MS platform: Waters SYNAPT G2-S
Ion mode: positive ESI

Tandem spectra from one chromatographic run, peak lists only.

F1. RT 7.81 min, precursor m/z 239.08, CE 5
72.01  23; 72.39  41; 81.81  33; 86.72  24; 87.98  92; 100.37  83; 102.66  100; 122.38  26; 156.88  25; 239.08  79

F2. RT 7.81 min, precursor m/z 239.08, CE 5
61.17  21; 77.39  19; 129.28  22; 129.88  12; 145.54  24; 150.33  14; 155.19  28; 192.27  20; 210.18  13; 239.08  100

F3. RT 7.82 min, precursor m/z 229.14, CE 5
52.89  15; 67.80  14; 76.93  18; 80.15  14; 91.23  17; 149.55  19; 205.78  36; 206.52  43; 212.40  16; 229.13  100

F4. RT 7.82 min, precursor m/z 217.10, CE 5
71.39  24; 111.03  17; 136.92  19; 140.44  17; 171.03  17; 178.28  19; 208.80  24; 211.22  19; 217.05  28; 217.10  100

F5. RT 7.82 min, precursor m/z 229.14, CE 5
54.89  10; 78.19  4; 119.18  6; 122.27  5; 132.90  5; 137.00  9; 209.22  7; 223.81  13; 229.13  100; 229.14  53

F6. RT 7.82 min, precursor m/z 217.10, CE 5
53.99  60; 63.62  74; 73.43  44; 92.66  72; 98.09  35; 101.32  79; 114.32  35; 173.08  100; 177.07  56; 201.04  53

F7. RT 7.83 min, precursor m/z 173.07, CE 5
51.06  70; 75.03  67; 77.73  84; 81.09  76; 90.04  84; 92.21  77; 99.05  50; 120.60  73; 165.27  100; 173.08  80

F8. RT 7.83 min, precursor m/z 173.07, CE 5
110.87  30; 116.00  49; 119.03  32; 120.82  75; 127.07  28; 155.06  53; 170.90  100; 171.07  64; 173.07  60

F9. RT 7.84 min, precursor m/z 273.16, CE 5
76.40  29; 92.99  27; 109.33  19; 173.64  20; 196.51  14; 220.35  12; 234.91  12; 254.10  26; 269.09  18; 273.16  100

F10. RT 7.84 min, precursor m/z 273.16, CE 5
95.36  14; 106.86  51; 134.27  15; 164.55  13; 198.98  12; 201.04  12; 202.89  12; 234.93  13; 240.33  25; 273.16  100

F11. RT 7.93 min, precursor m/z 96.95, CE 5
53.39  52; 61.59  21; 68.05  19; 69.68  25; 70.45  32; 79.43  44; 80.89  100; 84.99  22; 85.65  32; 91.23  35

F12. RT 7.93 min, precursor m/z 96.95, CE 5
56.05  100; 60.38  49; 77.23  48; 91.47  61

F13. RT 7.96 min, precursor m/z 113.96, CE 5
51.55  24; 64.41  70; 66.29  100; 76.70  45; 78.54  75; 78.67  43; 85.30  42; 103.41  42; 106.11  27; 111.50  39

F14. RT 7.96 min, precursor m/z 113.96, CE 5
52.90  40; 56.13  56; 63.27  44; 77.00  42; 86.16  100; 104.39  36; 106.52  36; 113.95  67

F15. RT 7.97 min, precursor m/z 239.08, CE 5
50.84  22; 56.51  61; 66.52  39; 149.60  100; 165.98  14; 175.98  14; 206.77  16; 209.32  16; 232.97  30; 239.09  20

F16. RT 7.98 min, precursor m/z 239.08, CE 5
59.82  52; 67.16  59; 68.42  40; 136.58  75; 160.17  100; 176.32  96; 197.05  53; 206.60  88; 219.20  65; 239.09  71

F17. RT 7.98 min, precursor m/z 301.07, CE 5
66.84  53; 84.89  36; 115.67  48; 152.75  30; 226.05  100; 233.78  28; 251.28  45; 289.25  50; 289.43  39; 296.94  29

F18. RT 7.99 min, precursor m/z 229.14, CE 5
63.64  80; 63.71  93; 78.89  66; 80.23  46; 81.19  66; 141.68  42; 168.80  57; 202.07  100; 229.13  61; 229.17  43

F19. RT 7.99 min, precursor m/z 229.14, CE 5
52.85  31; 73.44  20; 109.50  25; 112.49  20; 128.27  33; 167.27  44; 208.73  22; 217.31  74; 229.14  100; 229.23  33

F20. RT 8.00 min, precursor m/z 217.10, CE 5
54.05  38; 54.22  100; 57.25  45; 65.07  65; 68.39  27; 104.38  31; 104.86  33; 129.89  31; 160.98  42; 176.92  40

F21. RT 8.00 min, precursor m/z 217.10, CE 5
67.94  28; 77.50  15; 81.37  18; 91.68  17; 97.80  23; 111.31  18; 132.25  31; 150.53  23; 174.89  55; 177.09  100

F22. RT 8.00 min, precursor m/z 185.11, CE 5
70.72  14; 95.29  24; 103.58  29; 114.22  100; 131.27  25; 136.64  22; 142.67  20; 160.82  39; 161.03  23; 161.40  34

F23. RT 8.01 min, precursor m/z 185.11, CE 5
57.60  100; 62.17  87; 70.32  32; 72.07  98; 78.98  40; 109.67  33; 125.47  56; 126.35  37; 156.34  33; 185.11  30

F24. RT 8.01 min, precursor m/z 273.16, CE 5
50.40  49; 73.93  34; 108.69  44; 144.46  27; 156.65  27; 165.80  100; 177.80  42; 192.87  56; 273.15  28; 273.16  77

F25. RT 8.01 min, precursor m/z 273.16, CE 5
88.21  27; 103.09  49; 120.95  34; 133.11  28; 142.30  27; 150.80  40; 184.78  30; 192.79  100; 237.06  30; 273.16  53

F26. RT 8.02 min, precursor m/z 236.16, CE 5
53.93  62; 59.47  46; 67.02  100; 89.63  70; 96.92  58; 116.76  80; 164.95  56; 176.43  49; 232.53  54; 232.82  67

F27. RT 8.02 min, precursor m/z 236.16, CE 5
53.75  31; 70.51  31; 73.44  36; 75.64  51; 88.39  26; 111.52  30; 119.09  83; 120.10  38; 136.77  100; 180.79  29

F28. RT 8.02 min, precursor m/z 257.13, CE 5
74.25  57; 94.86  26; 119.30  25; 134.48  100; 205.13  28; 232.27  39; 235.97  61; 236.89  46; 250.33  44; 257.13  65

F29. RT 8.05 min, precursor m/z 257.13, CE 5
111.11  14; 113.45  9; 137.94  10; 152.04  10; 223.05  11; 239.04  16; 257.12  19; 257.13  100

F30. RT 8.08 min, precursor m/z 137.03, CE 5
64.38  100; 68.84  37; 71.62  32; 86.94  35; 90.25  83; 96.95  42; 98.95  48; 110.53  35; 120.15  47; 121.15  55

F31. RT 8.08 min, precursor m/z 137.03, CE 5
70.00  21; 96.95  100; 99.94  21; 116.33  44; 126.84  20; 137.03  18

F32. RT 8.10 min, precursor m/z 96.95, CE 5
58.99  62; 60.91  67; 65.42  100; 71.27  25; 72.11  92; 77.44  31; 91.93  59

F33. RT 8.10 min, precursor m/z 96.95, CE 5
65.84  10; 66.33  18; 78.32  12; 80.00  27; 91.89  100

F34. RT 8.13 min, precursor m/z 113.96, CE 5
51.30  94; 53.35  100; 60.86  45; 73.66  82; 80.73  58; 83.87  91; 87.38  37; 105.06  63; 110.22  37; 113.76  46

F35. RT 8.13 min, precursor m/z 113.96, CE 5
50.74  90; 51.38  67; 61.30  100; 79.49  86; 82.64  90

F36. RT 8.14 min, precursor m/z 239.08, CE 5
52.84  46; 55.28  21; 76.56  100; 76.81  23; 81.05  53; 93.92  42; 159.56  42; 187.33  53; 210.07  65; 239.09  25

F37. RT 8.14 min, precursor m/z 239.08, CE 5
57.20  33; 86.88  40; 95.80  52; 109.41  20; 145.36  24; 173.53  24; 185.63  19; 187.89  21; 223.04  19; 239.08  100

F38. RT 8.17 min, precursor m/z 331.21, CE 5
56.15  39; 61.30  29; 128.58  31; 166.97  32; 172.38  38; 213.85  31; 271.75  51; 307.72  47; 326.85  29; 331.21  100

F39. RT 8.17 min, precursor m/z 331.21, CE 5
65.11  27; 93.00  29; 119.57  26; 192.55  23; 212.72  35; 223.32  44; 254.81  39; 290.86  24; 314.08  24; 331.21  100

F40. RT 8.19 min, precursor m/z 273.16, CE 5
53.61  38; 73.72  97; 76.58  100; 82.13  43; 125.79  82; 147.78  79; 192.93  42; 217.10  45; 260.29  69; 273.16  65

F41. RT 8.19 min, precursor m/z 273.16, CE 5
61.42  32; 128.13  31; 131.35  100; 132.35  19; 140.92  20; 166.69  21; 168.94  41; 234.88  21; 235.04  17; 273.16  21

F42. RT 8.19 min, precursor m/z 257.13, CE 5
51.11  10; 65.15  14; 111.69  18; 123.11  17; 136.20  15; 164.39  10; 193.39  13; 234.93  11; 253.77  11; 257.13  100

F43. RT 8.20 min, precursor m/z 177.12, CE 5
55.61  24; 55.62  20; 69.93  44; 70.28  85; 73.47  100; 94.66  51; 118.15  33; 137.03  20; 151.15  26; 177.44  24

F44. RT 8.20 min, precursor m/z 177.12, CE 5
56.45  28; 77.00  12; 79.05  32; 85.98  100; 89.84  17; 96.93  16; 102.41  17; 138.03  30; 151.04  23; 177.12  14

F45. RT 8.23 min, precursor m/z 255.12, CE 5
57.84  30; 60.34  72; 93.11  46; 109.03  56; 109.47  32; 132.61  30; 182.25  34; 230.75  100; 236.29  29; 249.84  34

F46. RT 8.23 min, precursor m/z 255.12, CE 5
51.76  22; 65.40  14; 85.90  14; 95.17  14; 136.97  17; 146.46  31; 164.22  18; 183.24  13; 199.13  14; 255.12  100

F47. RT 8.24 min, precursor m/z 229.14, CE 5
51.67  77; 65.55  34; 70.82  37; 81.39  26; 100.84  30; 133.51  25; 179.73  54; 193.34  32; 217.50  45; 221.65  100

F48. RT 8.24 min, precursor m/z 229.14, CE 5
136.44  69; 169.53  55; 191.41  51; 197.30  76; 201.04  100; 204.60  49; 205.51  90; 206.12  49; 213.06  53; 225.06  76

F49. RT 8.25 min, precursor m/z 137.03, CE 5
67.22  38; 71.75  56; 83.04  44; 84.16  100; 88.89  67; 96.93  69; 116.73  85; 131.07  85; 137.03  39; 137.28  36

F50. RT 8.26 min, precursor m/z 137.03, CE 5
64.17  32; 75.22  38; 77.15  100; 80.96  36; 96.95  72; 98.95  57; 108.23  66; 119.90  77; 121.04  32

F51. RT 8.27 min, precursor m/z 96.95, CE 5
50.16  42; 62.84  36; 65.54  16; 67.28  100; 68.60  21; 76.04  46; 79.77  18; 84.34  37; 94.33  22; 95.01  16

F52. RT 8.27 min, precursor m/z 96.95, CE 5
69.26  100; 84.68  46; 95.06  19

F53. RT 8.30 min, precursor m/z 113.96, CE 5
63.94  100; 66.82  83; 70.41  36; 72.93  38; 76.14  40; 77.03  30; 79.37  71; 81.81  39; 86.76  33; 91.80  76

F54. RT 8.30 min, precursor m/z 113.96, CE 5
70.71  28; 102.61  100; 102.67  59

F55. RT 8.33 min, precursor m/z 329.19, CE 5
55.49  28; 98.67  26; 102.79  30; 123.79  38; 142.84  62; 156.89  25; 186.64  100; 240.86  27; 281.42  49; 329.15  30

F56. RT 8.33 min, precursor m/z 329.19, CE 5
52.45  16; 96.00  28; 132.05  30; 203.97  26; 253.88  18; 258.99  18; 285.00  18; 319.07  39; 329.19  100; 329.25  31

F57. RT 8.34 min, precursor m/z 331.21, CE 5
56.73  38; 86.14  100; 154.02  24; 154.97  50; 163.54  28; 164.97  98; 194.98  26; 250.83  41; 311.33  34; 331.20  63

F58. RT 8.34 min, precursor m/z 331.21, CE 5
64.17  14; 106.31  13; 200.48  11; 201.59  10; 244.48  10; 264.99  9; 282.36  27; 284.13  21; 292.86  8; 331.21  100

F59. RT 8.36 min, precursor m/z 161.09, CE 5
60.65  31; 65.12  54; 72.77  63; 76.28  100; 113.72  42; 113.85  24; 148.77  26; 151.49  73; 152.54  24; 161.09  35

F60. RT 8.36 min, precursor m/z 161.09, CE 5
103.49  45; 118.03  69; 133.06  50; 145.75  38; 160.96  100; 161.09  88
